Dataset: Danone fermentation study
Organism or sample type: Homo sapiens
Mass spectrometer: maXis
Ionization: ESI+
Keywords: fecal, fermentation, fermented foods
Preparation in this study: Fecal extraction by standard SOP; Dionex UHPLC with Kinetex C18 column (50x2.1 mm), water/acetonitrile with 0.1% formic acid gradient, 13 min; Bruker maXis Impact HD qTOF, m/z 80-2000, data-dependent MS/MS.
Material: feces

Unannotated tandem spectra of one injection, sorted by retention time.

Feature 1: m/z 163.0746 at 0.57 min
- mz = 163.076; ab = 100
- mz = 105.034; ab = 56
- mz = 152.023; ab = 11
- mz = 139.082; ab = 8
- mz = 83.010; ab = 7
- mz = 123.045; ab = 7
- mz = 139.052; ab = 6
- mz = 85.067; ab = 6
- mz = 121.090; ab = 6
- mz = 139.979; ab = 6

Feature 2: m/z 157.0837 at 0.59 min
- mz = 157.085; ab = 100
- mz = 115.963; ab = 17
- mz = 139.078; ab = 13
- mz = 138.056; ab = 10
- mz = 99.041; ab = 9
- mz = 112.066; ab = 9
- mz = 111.081; ab = 9
- mz = 133.956; ab = 8
- mz = 127.060; ab = 8
- mz = 131.975; ab = 7
- mz = 130.984; ab = 7
- mz = 92.967; ab = 7
- mz = 148.016; ab = 5
- mz = 125.006; ab = 5

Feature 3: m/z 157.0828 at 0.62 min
- mz = 157.084; ab = 100
- mz = 112.074; ab = 9
- mz = 125.003; ab = 8
- mz = 83.048; ab = 6
- mz = 132.040; ab = 6
- mz = 81.068; ab = 5
- mz = 151.982; ab = 5
- mz = 98.067; ab = 4
- mz = 154.028; ab = 4
- mz = 80.994; ab = 4
- mz = 139.071; ab = 4
- mz = 111.076; ab = 4
- mz = 95.087; ab = 3
- mz = 117.920; ab = 3

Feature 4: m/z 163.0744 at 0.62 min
- mz = 163.076; ab = 100
- mz = 105.033; ab = 17
- mz = 127.076; ab = 11
- mz = 116.086; ab = 10
- mz = 137.004; ab = 7
- mz = 99.081; ab = 7
- mz = 135.969; ab = 6
- mz = 161.006; ab = 6
- mz = 106.034; ab = 5
- mz = 116.967; ab = 5

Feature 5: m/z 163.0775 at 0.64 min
- mz = 163.074; ab = 100
- mz = 105.033; ab = 54
- mz = 98.023; ab = 11
- mz = 158.052; ab = 11
- mz = 128.029; ab = 9
- mz = 155.952; ab = 9
- mz = 117.977; ab = 8
- mz = 74.952; ab = 7
- mz = 127.077; ab = 7
- mz = 139.983; ab = 7
- mz = 105.009; ab = 6

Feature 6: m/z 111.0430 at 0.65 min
- mz = 111.043; ab = 100
- mz = 87.006; ab = 13
- mz = 96.011; ab = 12
- mz = 97.010; ab = 10
- mz = 95.999; ab = 9
- mz = 92.894; ab = 4

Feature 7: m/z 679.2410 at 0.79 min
- mz = 365.137; ab = 100
- mz = 337.103; ab = 47
- mz = 366.137; ab = 27
- mz = 367.142; ab = 16
- mz = 338.105; ab = 8
- mz = 339.116; ab = 5

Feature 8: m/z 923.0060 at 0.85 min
- mz = 923.014; ab = 100
- mz = 789.991; ab = 58
- mz = 677.975; ab = 40
- mz = 565.967; ab = 23
- mz = 321.927; ab = 14
- mz = 790.993; ab = 13
- mz = 453.950; ab = 11
- mz = 247.933; ab = 9
- mz = 545.952; ab = 9
- mz = 566.955; ab = 8
- mz = 341.936; ab = 8
- mz = 319.934; ab = 8
- mz = 339.942; ab = 8
- mz = 563.969; ab = 7

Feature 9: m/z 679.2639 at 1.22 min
- mz = 365.134; ab = 100
- mz = 337.106; ab = 77
- mz = 366.142; ab = 27
- mz = 338.110; ab = 19

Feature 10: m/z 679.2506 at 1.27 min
- mz = 365.137; ab = 100
- mz = 337.104; ab = 47
- mz = 366.142; ab = 22
- mz = 338.098; ab = 8
- mz = 367.143; ab = 5

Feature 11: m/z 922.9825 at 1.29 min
- mz = 789.990; ab = 100
- mz = 677.974; ab = 58
- mz = 247.933; ab = 33
- mz = 565.962; ab = 26
- mz = 790.994; ab = 23
- mz = 453.947; ab = 22
- mz = 675.979; ab = 21
- mz = 321.931; ab = 20
- mz = 433.944; ab = 18
- mz = 657.967; ab = 17
- mz = 229.924; ab = 13
- mz = 227.930; ab = 11
- mz = 808.002; ab = 10
- mz = 451.952; ab = 10

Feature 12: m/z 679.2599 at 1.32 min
- mz = 365.135; ab = 100
- mz = 337.109; ab = 56
- mz = 366.139; ab = 23
- mz = 338.113; ab = 6
- mz = 337.075; ab = 4

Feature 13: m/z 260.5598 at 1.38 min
- mz = 162.973; ab = 100
- mz = 183.031; ab = 94
- mz = 200.998; ab = 88
- mz = 105.034; ab = 73
- mz = 186.056; ab = 73
- mz = 241.108; ab = 73
- mz = 181.046; ab = 70
- mz = 219.019; ab = 67
- mz = 238.937; ab = 67
- mz = 167.021; ab = 64
- mz = 170.967; ab = 64
- mz = 160.940; ab = 61
- mz = 223.999; ab = 61
- mz = 199.167; ab = 58

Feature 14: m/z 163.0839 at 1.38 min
- mz = 105.034; ab = 100
- mz = 160.045; ab = 48
- mz = 131.039; ab = 42
- mz = 96.052; ab = 39
- mz = 95.053; ab = 37
- mz = 133.026; ab = 31
- mz = 119.088; ab = 28
- mz = 130.966; ab = 25

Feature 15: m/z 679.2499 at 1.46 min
- mz = 365.137; ab = 100
- mz = 337.106; ab = 67
- mz = 366.140; ab = 34
- mz = 338.107; ab = 12
- mz = 367.139; ab = 11
- mz = 367.904; ab = 4

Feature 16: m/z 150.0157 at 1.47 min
- mz = 105.032; ab = 100
- mz = 150.017; ab = 55
- mz = 132.002; ab = 34
- mz = 106.035; ab = 14
- mz = 108.991; ab = 14
- mz = 84.956; ab = 14
- mz = 98.996; ab = 14
- mz = 142.158; ab = 10
- mz = 144.978; ab = 10
- mz = 125.098; ab = 10

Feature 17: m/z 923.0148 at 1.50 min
- mz = 923.013; ab = 100
- mz = 789.992; ab = 59
- mz = 677.977; ab = 43
- mz = 565.965; ab = 19
- mz = 247.931; ab = 18
- mz = 321.931; ab = 14
- mz = 545.960; ab = 9
- mz = 543.962; ab = 8
- mz = 245.934; ab = 8
- mz = 790.981; ab = 7
- mz = 453.946; ab = 7
- mz = 433.939; ab = 7
- mz = 341.934; ab = 6
- mz = 319.932; ab = 6

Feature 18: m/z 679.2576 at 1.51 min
- mz = 365.136; ab = 100
- mz = 337.104; ab = 55
- mz = 366.136; ab = 26
- mz = 338.113; ab = 15
- mz = 139.042; ab = 5
- mz = 577.671; ab = 5
- mz = 523.635; ab = 4

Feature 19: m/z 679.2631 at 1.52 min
- mz = 365.134; ab = 100
- mz = 337.106; ab = 41
- mz = 366.140; ab = 22
- mz = 338.110; ab = 6
- mz = 337.058; ab = 4

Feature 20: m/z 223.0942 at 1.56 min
- mz = 223.095; ab = 100
- mz = 178.999; ab = 4
- mz = 86.097; ab = 4
- mz = 99.003; ab = 4
- mz = 197.009; ab = 4
- mz = 139.108; ab = 4
- mz = 161.058; ab = 4
- mz = 105.037; ab = 3
- mz = 106.038; ab = 3
- mz = 215.017; ab = 3
- mz = 141.962; ab = 3
- mz = 154.943; ab = 2
- mz = 139.006; ab = 2
- mz = 206.086; ab = 2

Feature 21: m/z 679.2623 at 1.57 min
- mz = 365.135; ab = 100
- mz = 337.104; ab = 45
- mz = 366.137; ab = 25
- mz = 338.109; ab = 10

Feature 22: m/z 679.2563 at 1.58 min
- mz = 365.137; ab = 100
- mz = 337.105; ab = 55
- mz = 366.142; ab = 28
- mz = 365.664; ab = 4
- mz = 367.143; ab = 4
- mz = 338.121; ab = 4

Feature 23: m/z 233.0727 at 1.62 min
- mz = 209.064; ab = 100
- mz = 197.010; ab = 44
- mz = 215.025; ab = 35
- mz = 105.036; ab = 32
- mz = 218.070; ab = 28
- mz = 160.995; ab = 16
- mz = 178.999; ab = 16
- mz = 161.134; ab = 16
- mz = 196.969; ab = 15
- mz = 204.028; ab = 15
- mz = 134.097; ab = 13
- mz = 147.051; ab = 12
- mz = 159.023; ab = 12
- mz = 222.954; ab = 11

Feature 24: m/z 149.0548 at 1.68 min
- mz = 105.033; ab = 100
- mz = 95.041; ab = 7
- mz = 83.084; ab = 6
- mz = 106.034; ab = 5
- mz = 140.946; ab = 5
- mz = 104.939; ab = 5

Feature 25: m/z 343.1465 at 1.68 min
- mz = 163.074; ab = 100
- mz = 105.034; ab = 42
- mz = 164.080; ab = 14
- mz = 298.916; ab = 4

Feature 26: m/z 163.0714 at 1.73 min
- mz = 163.075; ab = 100
- mz = 105.033; ab = 34
- mz = 117.052; ab = 9
- mz = 127.037; ab = 6
- mz = 134.036; ab = 6
- mz = 83.052; ab = 6
- mz = 139.036; ab = 5
- mz = 139.981; ab = 5
- mz = 149.985; ab = 5
- mz = 93.013; ab = 4

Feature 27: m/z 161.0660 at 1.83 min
- mz = 161.066; ab = 100
- mz = 138.045; ab = 34
- mz = 139.054; ab = 19
- mz = 151.067; ab = 12
- mz = 148.058; ab = 9
- mz = 98.972; ab = 8
- mz = 102.958; ab = 8
- mz = 135.941; ab = 7
- mz = 115.977; ab = 7
- mz = 126.036; ab = 7
- mz = 159.032; ab = 6
- mz = 105.034; ab = 6
- mz = 137.015; ab = 5
- mz = 158.997; ab = 5

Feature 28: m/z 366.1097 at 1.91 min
- mz = 185.081; ab = 100
- mz = 125.063; ab = 23
- mz = 153.057; ab = 21
- mz = 211.056; ab = 18
- mz = 283.017; ab = 17
- mz = 154.063; ab = 17
- mz = 294.087; ab = 16
- mz = 170.057; ab = 16
- mz = 283.095; ab = 16
- mz = 283.041; ab = 14
- mz = 347.170; ab = 14
- mz = 268.082; ab = 13
- mz = 185.112; ab = 13
- mz = 282.080; ab = 13

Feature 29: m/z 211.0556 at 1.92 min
- mz = 149.060; ab = 100
- mz = 105.033; ab = 33
- mz = 150.059; ab = 11
- mz = 169.122; ab = 10
- mz = 185.090; ab = 9
- mz = 197.011; ab = 7
- mz = 183.061; ab = 7
- mz = 169.101; ab = 7
- mz = 186.959; ab = 7
- mz = 211.055; ab = 6
- mz = 151.027; ab = 6
- mz = 151.092; ab = 6
- mz = 168.039; ab = 6
- mz = 163.027; ab = 6

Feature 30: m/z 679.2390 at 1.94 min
- mz = 365.136; ab = 100
- mz = 337.103; ab = 72
- mz = 366.141; ab = 32
- mz = 338.111; ab = 11
- mz = 367.146; ab = 5
- mz = 229.065; ab = 5

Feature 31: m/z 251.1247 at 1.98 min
- mz = 251.127; ab = 100
- mz = 86.094; ab = 7
- mz = 193.149; ab = 7
- mz = 161.066; ab = 6
- mz = 212.007; ab = 6
- mz = 207.059; ab = 6
- mz = 207.123; ab = 5
- mz = 84.957; ab = 5
- mz = 238.025; ab = 5
- mz = 235.130; ab = 4

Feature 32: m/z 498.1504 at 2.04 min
- mz = 185.082; ab = 100
- mz = 498.150; ab = 46
- mz = 153.055; ab = 20
- mz = 186.083; ab = 12
- mz = 337.103; ab = 12
- mz = 227.089; ab = 11
- mz = 351.099; ab = 11
- mz = 453.131; ab = 10
- mz = 209.084; ab = 9
- mz = 169.052; ab = 8
- mz = 154.061; ab = 8
- mz = 197.078; ab = 7
- mz = 207.024; ab = 6
- mz = 201.081; ab = 6

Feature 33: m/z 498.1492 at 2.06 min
- mz = 185.080; ab = 100
- mz = 498.151; ab = 55
- mz = 209.078; ab = 26
- mz = 153.056; ab = 20
- mz = 133.049; ab = 18
- mz = 317.078; ab = 18
- mz = 227.095; ab = 17
- mz = 232.057; ab = 12
- mz = 281.104; ab = 12
- mz = 154.063; ab = 9
- mz = 186.085; ab = 9
- mz = 369.115; ab = 9
- mz = 203.021; ab = 9
- mz = 406.114; ab = 8

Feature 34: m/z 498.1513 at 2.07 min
- mz = 185.081; ab = 100
- mz = 498.153; ab = 71
- mz = 227.094; ab = 18
- mz = 133.051; ab = 17
- mz = 186.082; ab = 15
- mz = 281.104; ab = 15
- mz = 317.120; ab = 13
- mz = 115.038; ab = 12
- mz = 153.054; ab = 11
- mz = 317.083; ab = 10
- mz = 209.083; ab = 9
- mz = 154.059; ab = 9
- mz = 201.006; ab = 7
- mz = 259.065; ab = 7

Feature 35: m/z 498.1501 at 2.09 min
- mz = 185.082; ab = 100
- mz = 498.148; ab = 71
- mz = 234.095; ab = 16
- mz = 416.131; ab = 16
- mz = 227.095; ab = 16
- mz = 347.135; ab = 15
- mz = 296.043; ab = 13
- mz = 317.125; ab = 13
- mz = 209.031; ab = 12
- mz = 281.100; ab = 12
- mz = 133.048; ab = 12
- mz = 451.106; ab = 11
- mz = 209.087; ab = 10
- mz = 446.101; ab = 10

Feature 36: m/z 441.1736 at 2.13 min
- mz = 441.173; ab = 100
- mz = 233.079; ab = 11
- mz = 401.090; ab = 6
- mz = 95.082; ab = 5
- mz = 141.053; ab = 5
- mz = 273.867; ab = 5
- mz = 338.126; ab = 5
- mz = 375.064; ab = 5
- mz = 223.107; ab = 4
- mz = 231.069; ab = 4
- mz = 425.005; ab = 4
- mz = 254.091; ab = 4
- mz = 157.079; ab = 4
- mz = 352.120; ab = 4

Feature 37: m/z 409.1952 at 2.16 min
- mz = 391.193; ab = 100
- mz = 365.142; ab = 54
- mz = 324.205; ab = 50
- mz = 212.123; ab = 45
- mz = 294.971; ab = 38
- mz = 156.106; ab = 36
- mz = 204.045; ab = 36
- mz = 127.044; ab = 33
- mz = 372.870; ab = 30
- mz = 345.067; ab = 29
- mz = 291.089; ab = 28
- mz = 334.085; ab = 28
- mz = 194.086; ab = 27
- mz = 206.997; ab = 27

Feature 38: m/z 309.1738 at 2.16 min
- mz = 309.176; ab = 100
- mz = 107.051; ab = 12
- mz = 130.090; ab = 9
- mz = 287.117; ab = 8
- mz = 265.086; ab = 7
- mz = 219.065; ab = 7
- mz = 148.057; ab = 6
- mz = 113.070; ab = 5
- mz = 149.063; ab = 5
- mz = 223.074; ab = 5
- mz = 267.057; ab = 5
- mz = 269.061; ab = 5
- mz = 220.072; ab = 5
- mz = 261.133; ab = 5

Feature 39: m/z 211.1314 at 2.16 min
- mz = 149.061; ab = 100
- mz = 105.034; ab = 48
- mz = 151.113; ab = 11
- mz = 99.042; ab = 7
- mz = 188.072; ab = 7
- mz = 175.066; ab = 6
- mz = 169.124; ab = 6
- mz = 187.097; ab = 6
- mz = 85.102; ab = 5
- mz = 109.062; ab = 5
- mz = 193.056; ab = 5
- mz = 163.025; ab = 5
- mz = 135.083; ab = 5
- mz = 151.019; ab = 5

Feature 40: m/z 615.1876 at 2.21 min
- mz = 337.106; ab = 100
- mz = 338.109; ab = 18
- mz = 301.071; ab = 11

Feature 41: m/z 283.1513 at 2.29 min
- mz = 283.150; ab = 100
- mz = 265.144; ab = 16
- mz = 105.034; ab = 9
- mz = 268.082; ab = 7
- mz = 117.075; ab = 6
- mz = 225.120; ab = 6
- mz = 85.100; ab = 6
- mz = 181.047; ab = 6
- mz = 187.096; ab = 5
- mz = 163.026; ab = 4
- mz = 191.105; ab = 4
- mz = 217.068; ab = 4
- mz = 275.099; ab = 4
- mz = 246.148; ab = 4

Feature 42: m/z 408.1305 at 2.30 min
- mz = 408.126; ab = 100
- mz = 268.082; ab = 75
- mz = 106.028; ab = 61
- mz = 124.041; ab = 51
- mz = 85.026; ab = 32
- mz = 195.027; ab = 25
- mz = 213.100; ab = 21
- mz = 191.059; ab = 20
- mz = 197.013; ab = 18
- mz = 205.095; ab = 18
- mz = 391.197; ab = 18
- mz = 370.856; ab = 17
- mz = 207.097; ab = 17
- mz = 286.074; ab = 17

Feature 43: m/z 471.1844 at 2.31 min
- mz = 471.186; ab = 100
- mz = 233.081; ab = 14
- mz = 259.074; ab = 10
- mz = 361.704; ab = 10
- mz = 185.043; ab = 9
- mz = 469.172; ab = 9
- mz = 277.140; ab = 8
- mz = 149.069; ab = 8
- mz = 256.026; ab = 6
- mz = 298.011; ab = 6
- mz = 317.356; ab = 6
- mz = 425.144; ab = 6
- mz = 205.094; ab = 6
- mz = 426.168; ab = 6

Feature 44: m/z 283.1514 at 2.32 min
- mz = 283.150; ab = 100
- mz = 281.134; ab = 40
- mz = 237.039; ab = 15
- mz = 199.102; ab = 11
- mz = 258.922; ab = 10
- mz = 262.111; ab = 10
- mz = 263.135; ab = 10
- mz = 244.149; ab = 9
- mz = 244.780; ab = 9
- mz = 105.032; ab = 8
- mz = 223.061; ab = 8
- mz = 201.131; ab = 8
- mz = 219.060; ab = 7
- mz = 262.082; ab = 7

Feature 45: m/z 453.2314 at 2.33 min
- mz = 453.231; ab = 100
- mz = 435.223; ab = 15
- mz = 436.218; ab = 11
- mz = 409.175; ab = 8
- mz = 222.047; ab = 7
- mz = 269.058; ab = 6
- mz = 359.837; ab = 5
- mz = 183.069; ab = 5
- mz = 359.138; ab = 5
- mz = 169.057; ab = 5
- mz = 272.109; ab = 5
- mz = 217.056; ab = 5
- mz = 133.074; ab = 5
- mz = 207.973; ab = 4

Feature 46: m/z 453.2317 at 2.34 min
- mz = 453.233; ab = 100
- mz = 435.235; ab = 23
- mz = 451.211; ab = 11
- mz = 140.064; ab = 7
- mz = 248.051; ab = 7
- mz = 451.147; ab = 6
- mz = 186.057; ab = 5
- mz = 167.074; ab = 5
- mz = 335.120; ab = 5
- mz = 97.061; ab = 5
- mz = 232.089; ab = 5
- mz = 284.154; ab = 4
- mz = 307.367; ab = 4
- mz = 385.057; ab = 4

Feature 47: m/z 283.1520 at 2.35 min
- mz = 283.151; ab = 100
- mz = 265.138; ab = 54
- mz = 121.062; ab = 13
- mz = 125.061; ab = 11
- mz = 241.936; ab = 9
- mz = 85.029; ab = 8
- mz = 208.026; ab = 8
- mz = 237.080; ab = 8
- mz = 97.039; ab = 8
- mz = 239.119; ab = 8
- mz = 84.962; ab = 8
- mz = 188.084; ab = 8
- mz = 109.063; ab = 7
- mz = 189.089; ab = 7

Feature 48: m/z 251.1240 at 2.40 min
- mz = 251.125; ab = 100
- mz = 233.108; ab = 13
- mz = 105.068; ab = 12
- mz = 192.119; ab = 11
- mz = 150.100; ab = 9
- mz = 234.118; ab = 9
- mz = 151.074; ab = 8
- mz = 179.010; ab = 8
- mz = 199.047; ab = 7
- mz = 207.118; ab = 7
- mz = 214.122; ab = 7
- mz = 233.157; ab = 7
- mz = 143.089; ab = 6
- mz = 225.062; ab = 6

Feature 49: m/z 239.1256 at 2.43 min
- mz = 239.127; ab = 100
- mz = 163.075; ab = 16
- mz = 216.028; ab = 10
- mz = 196.054; ab = 8
- mz = 109.028; ab = 7
- mz = 223.139; ab = 6
- mz = 155.032; ab = 6
- mz = 164.081; ab = 6
- mz = 117.093; ab = 6
- mz = 123.083; ab = 6
- mz = 204.055; ab = 6
- mz = 89.062; ab = 5
- mz = 179.788; ab = 5
- mz = 194.090; ab = 5

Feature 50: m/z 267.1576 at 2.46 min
- mz = 267.159; ab = 100
- mz = 198.012; ab = 10
- mz = 215.018; ab = 10
- mz = 131.034; ab = 10
- mz = 233.034; ab = 10
- mz = 213.111; ab = 10
- mz = 219.996; ab = 10
- mz = 247.027; ab = 9
- mz = 252.937; ab = 9
- mz = 223.046; ab = 8
- mz = 133.098; ab = 8
- mz = 167.106; ab = 8
- mz = 225.150; ab = 8
- mz = 185.132; ab = 7

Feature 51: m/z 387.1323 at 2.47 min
- mz = 387.132; ab = 100
- mz = 249.065; ab = 77
- mz = 231.054; ab = 73
- mz = 213.044; ab = 32
- mz = 195.034; ab = 13
- mz = 250.071; ab = 10
- mz = 177.021; ab = 8
- mz = 171.037; ab = 7
- mz = 209.128; ab = 5
- mz = 385.184; ab = 5
- mz = 369.246; ab = 5
- mz = 249.032; ab = 5
- mz = 247.025; ab = 4
- mz = 224.133; ab = 4

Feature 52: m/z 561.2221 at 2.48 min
- mz = 387.133; ab = 100
- mz = 231.054; ab = 38
- mz = 249.065; ab = 33
- mz = 213.043; ab = 20
- mz = 388.136; ab = 18
- mz = 337.105; ab = 9
- mz = 232.054; ab = 5
- mz = 405.140; ab = 5

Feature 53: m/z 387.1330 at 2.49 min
- mz = 249.063; ab = 100
- mz = 387.135; ab = 99
- mz = 231.056; ab = 66
- mz = 213.044; ab = 34
- mz = 250.068; ab = 11
- mz = 195.034; ab = 9
- mz = 232.053; ab = 9
- mz = 385.203; ab = 9
- mz = 270.109; ab = 9
- mz = 315.986; ab = 7
- mz = 325.162; ab = 7
- mz = 132.147; ab = 7
- mz = 193.121; ab = 6
- mz = 287.074; ab = 6

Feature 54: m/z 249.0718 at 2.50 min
- mz = 249.072; ab = 100
- mz = 144.042; ab = 9
- mz = 166.066; ab = 9
- mz = 228.040; ab = 8
- mz = 145.013; ab = 8
- mz = 166.209; ab = 8
- mz = 216.077; ab = 8
- mz = 174.988; ab = 7
- mz = 115.005; ab = 7
- mz = 142.996; ab = 7
- mz = 234.210; ab = 7
- mz = 126.065; ab = 6
- mz = 213.120; ab = 6
- mz = 214.141; ab = 6

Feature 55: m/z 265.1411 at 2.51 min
- mz = 265.144; ab = 100
- mz = 207.101; ab = 29
- mz = 194.070; ab = 15
- mz = 195.969; ab = 9
- mz = 195.059; ab = 9
- mz = 107.050; ab = 9
- mz = 179.002; ab = 8
- mz = 159.042; ab = 7
- mz = 179.145; ab = 7
- mz = 105.033; ab = 7
- mz = 208.108; ab = 7
- mz = 256.074; ab = 6
- mz = 249.101; ab = 6
- mz = 255.098; ab = 6

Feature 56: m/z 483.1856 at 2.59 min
- mz = 481.260; ab = 100
- mz = 205.089; ab = 20
- mz = 145.046; ab = 11
- mz = 285.111; ab = 6
- mz = 167.072; ab = 6
- mz = 462.216; ab = 6
- mz = 268.092; ab = 6
- mz = 283.125; ab = 6
- mz = 315.143; ab = 6
- mz = 321.144; ab = 6
- mz = 378.098; ab = 6
- mz = 131.076; ab = 5
- mz = 215.146; ab = 5
- mz = 241.031; ab = 5

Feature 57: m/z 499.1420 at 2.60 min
- mz = 151.039; ab = 100
- mz = 153.020; ab = 54
- mz = 185.080; ab = 48
- mz = 497.267; ab = 21
- mz = 127.034; ab = 20
- mz = 275.094; ab = 20
- mz = 181.053; ab = 17
- mz = 484.162; ab = 16
- mz = 313.095; ab = 15
- mz = 85.029; ab = 14
- mz = 169.049; ab = 14
- mz = 152.041; ab = 13
- mz = 285.038; ab = 12
- mz = 314.075; ab = 12

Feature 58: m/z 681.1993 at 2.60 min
- mz = 365.137; ab = 100
- mz = 337.105; ab = 48
- mz = 366.138; ab = 26
- mz = 681.200; ab = 14

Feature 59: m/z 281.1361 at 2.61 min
- mz = 281.136; ab = 100
- mz = 149.058; ab = 7
- mz = 219.152; ab = 6
- mz = 199.066; ab = 6
- mz = 265.141; ab = 5
- mz = 165.096; ab = 5
- mz = 251.132; ab = 5
- mz = 258.912; ab = 5
- mz = 105.034; ab = 4
- mz = 179.025; ab = 4
- mz = 137.048; ab = 4
- mz = 279.036; ab = 4
- mz = 115.960; ab = 4
- mz = 108.044; ab = 4

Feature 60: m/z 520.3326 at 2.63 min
- mz = 520.338; ab = 100
- mz = 503.307; ab = 87
- mz = 133.087; ab = 46
- mz = 89.059; ab = 46
- mz = 504.315; ab = 20
- mz = 177.113; ab = 11
- mz = 221.140; ab = 10
- mz = 219.095; ab = 7
- mz = 507.512; ab = 6
- mz = 517.192; ab = 6
- mz = 131.072; ab = 4
- mz = 257.081; ab = 4
- mz = 309.340; ab = 4
- mz = 327.212; ab = 4
